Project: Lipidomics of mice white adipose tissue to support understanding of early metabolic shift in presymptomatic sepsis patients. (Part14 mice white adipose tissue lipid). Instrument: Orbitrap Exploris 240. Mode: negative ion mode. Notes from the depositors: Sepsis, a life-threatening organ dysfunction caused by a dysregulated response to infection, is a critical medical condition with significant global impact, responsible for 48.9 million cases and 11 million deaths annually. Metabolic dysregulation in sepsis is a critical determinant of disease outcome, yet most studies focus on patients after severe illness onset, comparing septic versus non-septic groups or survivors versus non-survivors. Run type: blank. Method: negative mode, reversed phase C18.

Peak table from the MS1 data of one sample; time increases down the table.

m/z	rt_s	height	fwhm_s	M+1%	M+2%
1026.060	350	1.4e5	7	90	-
1043.022	350	1.1e5	5	71	80
931.130	351	5.3e5	7	66	40
957.152	351	4.6e5	6	78	49
956.152	351	4.5e5	6	-	-
502.137	351	1.5e5	37	-	-
1044.096	351	1.3e5	6	63	52
935.125	351	1.3e5	8	71	-
1052.057	351	1.1e5	4	61	34
801.050	351	1.1e5	7	73	-
798.101	352	3.0e5	6	61	52
741.153	352	1.5e5	5	59	-
791.022	352	1.1e5	6	58	108
1352.246	352	1.1e5	4	93	71
770.013	353	1.2e6	6	56	55
782.040	353	9.8e5	5	46	23
768.016	353	9.1e5	6	61	-
792.065	353	2.7e5	5	37	-
776.048	353	1.5e5	5	48	-
894.084	354	3.2e5	11	59	-
937.997	354	1.2e5	5	68	84
939.161	355	3.6e5	6	87	82
903.114	357	1.6e5	9	68	98
915.009	357	1.3e5	6	-	-
888.061	357	1.1e6	7	72	52
905.978	357	4.1e5	7	73	72
895.011	357	1.7e5	5	51	63
930.013	357	1.1e5	6	-	-
806.135	358	1.1e6	5	70	64
903.980	358	3.3e5	6	59	-
876.039	358	2.7e5	6	76	-
916.007	358	1.9e5	5	60	-
816.141	358	1.7e5	5	-	-
671.099	358	1.6e5	5	-	-
802.124	358	1.4e5	11	-	-
946.019	358	1.3e5	7	90	85
924.039	358	1.2e5	6	69	59
826.064	358	1.1e5	9	79	-
866.008	359	4.1e5	6	70	-
891.009	359	3.3e5	6	70	92
